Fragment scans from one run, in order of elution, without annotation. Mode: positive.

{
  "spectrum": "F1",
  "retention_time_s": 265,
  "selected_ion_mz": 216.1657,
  "peak_mz": [151.150,177.049,187.123,193.003,197.156,199.134,216.167],
  "intensity": [99,63,62,58,59,15,100]
}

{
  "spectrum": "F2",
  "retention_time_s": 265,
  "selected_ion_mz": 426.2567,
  "peak_mz": [110.075,116.066,211.142,215.040,215.136,218.130,224.066,228.068,229.156,230.117,244.139,247.011,259.108,270.062,279.121,280.116,309.183,312.176,369.221,403.160,424.191,424.208],
  "intensity": [18,20,35,11,100,30,16,12,15,18,28,13,28,14,16,25,35,16,16,13,11,13]
}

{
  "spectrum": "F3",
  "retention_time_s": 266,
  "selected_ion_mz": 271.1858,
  "peak_mz": [105.061,211.145,215.077,225.094,229.205,253.219,255.195,271.188],
  "intensity": [10,9,10,9,11,9,8,100]
}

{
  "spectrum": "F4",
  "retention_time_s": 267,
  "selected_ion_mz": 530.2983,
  "peak_mz": [86.098,116.075,173.120,183.149,205.136,209.152,229.153,230.143,233.155,235.129,237.028,244.128,284.140,286.109,295.227,302.143,316.135,344.178,356.218,527.298,528.240,530.294],
  "intensity": [42,25,24,36,26,22,98,45,33,37,27,38,26,24,29,25,24,22,24,23,38,100]
}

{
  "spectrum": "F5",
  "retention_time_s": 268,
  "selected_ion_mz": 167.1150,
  "peak_mz": [120.083,124.085,143.996,149.069,167.118],
  "intensity": [27,17,10,22,100]
}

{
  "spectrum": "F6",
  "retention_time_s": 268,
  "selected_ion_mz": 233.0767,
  "peak_mz": [166.046,173.133,207.102,233.080],
  "intensity": [10,24,20,100]
}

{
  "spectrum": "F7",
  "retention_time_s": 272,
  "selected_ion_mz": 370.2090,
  "peak_mz": [132.104,160.049,178.059,179.065,183.149,188.048,200.977,206.053,211.107,211.145,212.150,217.075,229.092,229.154,273.133,274.129,276.052,301.131,302.127,329.188,342.229,349.097],
  "intensity": [9,14,18,9,18,10,6,20,6,9,7,8,14,49,100,19,7,72,23,6,9,7]
}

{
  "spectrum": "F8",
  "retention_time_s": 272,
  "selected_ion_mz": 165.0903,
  "peak_mz": [92.052,120.081,123.046,161.954,165.090],
  "intensity": [2,11,25,7,100]
}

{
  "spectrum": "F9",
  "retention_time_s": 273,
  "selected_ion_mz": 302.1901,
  "peak_mz": [84.046,102.057,109.095,130.027,130.051,131.019,148.055,164.084,169.966,173.098,177.142,188.102,203.135,238.975,256.180,258.198,263.107,282.138,283.175,284.197,286.140,302.186],
  "intensity": [15,22,15,16,100,15,72,9,6,11,16,9,14,11,23,44,8,13,8,15,7,98]
}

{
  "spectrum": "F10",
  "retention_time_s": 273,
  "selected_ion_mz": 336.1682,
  "peak_mz": [121.072,167.070,170.092,173.102,184.963,198.105,199.126,201.136,211.122,213.131,235.136,236.040,267.099,290.151,291.142,292.193,313.320,317.140,333.302,334.180,336.168],
  "intensity": [11,17,20,23,17,13,10,11,15,13,11,16,7,10,8,10,16,10,4,12,100]
}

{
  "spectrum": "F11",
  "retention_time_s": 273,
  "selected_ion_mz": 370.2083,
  "peak_mz": [130.050,132.101,178.040,178.062,184.079,184.123,188.041,206.059,208.060,217.068,229.153,231.070,272.941,273.131,274.118,274.146,301.115,301.130,302.125,328.047,358.836,368.159],
  "intensity": [12,20,11,7,10,11,9,17,7,9,100,7,6,45,7,8,18,17,12,6,8,8]
}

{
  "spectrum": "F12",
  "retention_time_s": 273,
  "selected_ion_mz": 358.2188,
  "peak_mz": [102.055,105.068,116.067,144.013,148.053,158.091,174.917,193.082,193.164,211.150,251.117,257.050,273.137,277.029,292.204,298.235,312.157,312.223,322.230,329.160,355.994,358.224],
  "intensity": [43,23,66,23,23,100,26,50,53,38,31,22,23,31,21,28,36,38,25,25,28,99]
}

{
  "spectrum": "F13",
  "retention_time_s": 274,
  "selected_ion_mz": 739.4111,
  "peak_mz": [120.082,182.088,219.110,229.153,236.139,240.113,243.142,245.123,256.156,264.134,265.136,273.135,301.125,344.172,399.185,405.705,439.283,455.269,472.238,483.262,511.264,583.324],
  "intensity": [23,22,22,100,70,19,21,20,19,67,50,91,52,66,27,19,63,26,19,19,85,25]
}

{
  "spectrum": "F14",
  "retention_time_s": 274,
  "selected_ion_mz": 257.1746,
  "peak_mz": [97.101,103.077,161.041,163.077,197.123,198.124,214.959,220.172,221.141,228.126,240.134,240.266,257.173],
  "intensity": [7,15,16,21,30,14,7,6,14,14,20,22,100]
}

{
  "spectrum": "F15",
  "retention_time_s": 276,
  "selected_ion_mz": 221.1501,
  "peak_mz": [220.194,221.150],
  "intensity": [18,100]
}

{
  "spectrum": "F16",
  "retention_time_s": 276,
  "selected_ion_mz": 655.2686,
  "peak_mz": [202.080,208.106,218.076,225.111,244.132,245.127,246.156,284.163,320.185,324.104,331.146,332.129,341.147,350.233,380.217,416.065,491.260,596.268,638.190,652.369,652.421,655.273],
  "intensity": [8,10,8,9,30,14,10,8,9,12,11,8,8,7,7,8,7,12,8,9,10,100]
}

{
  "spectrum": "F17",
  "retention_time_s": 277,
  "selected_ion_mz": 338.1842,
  "peak_mz": [98.061,133.102,143.064,143.120,171.112,178.116,187.083,190.102,204.056,218.095,244.167,247.049,251.175,256.185,292.189,295.202,309.139,313.063,315.047,323.121,334.162,338.187],
  "intensity": [12,10,16,19,18,15,12,13,14,28,11,12,16,8,8,11,9,11,8,11,8,100]
}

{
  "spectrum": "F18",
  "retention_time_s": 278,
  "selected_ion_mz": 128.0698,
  "peak_mz": [110.057,128.068],
  "intensity": [17,100]
}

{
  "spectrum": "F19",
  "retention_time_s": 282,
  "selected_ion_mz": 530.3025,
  "peak_mz": [103.071,155.083,179.123,183.156,187.063,229.157,232.164,235.051,235.147,239.088,249.163,250.068,261.020,282.125,284.141,323.230,335.207,339.068,376.229,390.941,411.207,455.223],
  "intensity": [15,23,28,33,17,100,23,21,20,17,19,18,19,18,17,15,19,17,23,17,18,15]
}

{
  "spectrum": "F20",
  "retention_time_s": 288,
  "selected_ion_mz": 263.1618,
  "peak_mz": [84.081,218.046,261.120,263.159],
  "intensity": [19,17,12,100]
}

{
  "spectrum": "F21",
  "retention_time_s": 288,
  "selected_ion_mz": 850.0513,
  "peak_mz": [153.001,213.080,214.119,227.926,250.909,277.106,328.963,339.937,340.154,451.924,452.944,543.960,583.908,587.360,675.964,676.080,695.997,729.041,807.994,809.013,846.380,850.051],
  "intensity": [7,9,8,7,10,8,9,8,7,8,12,12,7,7,12,9,8,9,100,16,7,45]
}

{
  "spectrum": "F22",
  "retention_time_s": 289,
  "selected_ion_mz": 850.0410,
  "peak_mz": [225.932,236.951,248.909,333.080,359.947,390.968,391.942,411.955,448.008,451.954,459.942,471.949,482.906,563.962,583.953,656.984,675.960,676.003,807.938,808.003,809.022,810.049],
  "intensity": [10,7,7,7,12,8,7,8,7,9,8,10,8,11,8,9,19,10,19,100,30,8]
}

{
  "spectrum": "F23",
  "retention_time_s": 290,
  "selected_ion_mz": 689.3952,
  "peak_mz": [100.090,160.047,167.066,177.069,214.148,227.105,229.154,230.159,238.113,248.115,297.143,309.142,332.159,335.225,353.227,371.904,399.167,429.211,442.273,482.300,490.171,689.397],
  "intensity": [24,26,18,19,17,15,26,16,15,15,14,15,20,13,22,13,16,18,29,16,18,100]
}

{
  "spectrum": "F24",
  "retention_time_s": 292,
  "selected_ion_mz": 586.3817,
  "peak_mz": [143.079,145.090,159.054,244.126,266.213,277.166,283.180,284.220,303.164,322.170,335.229,353.244,355.103,396.210,424.246,424.275,442.290,506.935,513.327,514.325,526.276,586.379],
  "intensity": [11,11,19,12,30,11,11,24,34,12,25,20,12,14,16,20,71,12,100,45,11,47]
}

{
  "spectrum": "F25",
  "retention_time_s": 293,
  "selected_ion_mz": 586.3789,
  "peak_mz": [145.096,159.080,216.137,265.134,284.224,303.165,304.169,326.207,335.227,336.239,353.238,354.228,371.238,424.284,425.284,442.292,443.267,443.297,513.326,514.330,515.338,586.375],
  "intensity": [24,8,8,7,27,18,7,7,35,15,36,10,12,24,16,56,8,10,100,34,10,68]
}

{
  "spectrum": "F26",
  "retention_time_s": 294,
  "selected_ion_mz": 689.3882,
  "peak_mz": [129.093,159.069,160.041,177.057,185.086,229.162,230.160,248.086,267.206,272.130,284.220,331.114,353.227,364.986,371.252,407.248,424.260,440.237,440.292,594.366,652.273,689.392],
  "intensity": [22,17,34,17,15,17,17,21,20,17,21,17,18,17,22,17,33,24,15,26,16,100]
}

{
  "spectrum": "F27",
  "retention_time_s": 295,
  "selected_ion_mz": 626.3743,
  "peak_mz": [177.124,178.901,211.148,308.196,312.672,316.924,338.270,347.090,351.951,351.993,373.055,478.254,569.011,572.314,591.357,606.654,608.353,609.354,609.380,623.015,624.362,626.370],
  "intensity": [12,10,17,11,12,12,13,12,12,12,11,15,14,16,12,12,42,16,13,13,16,100]
}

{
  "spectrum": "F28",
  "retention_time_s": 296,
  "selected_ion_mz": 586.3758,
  "peak_mz": [159.077,182.089,230.121,266.214,267.214,284.227,303.164,335.229,353.241,354.243,371.258,406.273,424.276,425.272,442.290,443.292,444.285,513.323,514.328,515.324,568.352,586.372],
  "intensity": [14,12,12,12,9,21,11,51,65,20,18,15,46,16,58,22,9,100,39,8,9,77]
}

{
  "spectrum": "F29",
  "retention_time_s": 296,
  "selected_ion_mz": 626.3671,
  "peak_mz": [117.093,118.084,181.060,217.127,230.157,256.115,303.083,333.014,363.121,393.984,453.313,454.942,508.238,524.252,564.313,608.364,609.362,610.282,623.032,624.012,624.360,626.368],
  "intensity": [12,10,11,10,11,12,15,17,10,10,13,11,14,13,11,57,14,11,21,11,26,100]
}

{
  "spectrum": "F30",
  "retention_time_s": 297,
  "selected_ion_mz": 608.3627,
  "peak_mz": [179.156,229.145,238.076,240.133,248.100,272.096,285.232,319.236,325.144,344.214,359.249,544.358,568.103,578.341,590.220,590.320,590.365,591.321,592.354,593.899,594.365,608.360],
  "intensity": [7,4,4,5,4,4,4,5,4,6,4,5,5,4,4,8,7,5,4,4,5,100]
}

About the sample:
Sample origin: Staphylococcus succinus
Mass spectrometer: maXis
Medium: Tryptic Soy Broth
Setting: healthy human skin isolate
Extract: methanol
Material: bacterial culture supernatant extract
Study: Staphylococcus healthy skin isolates
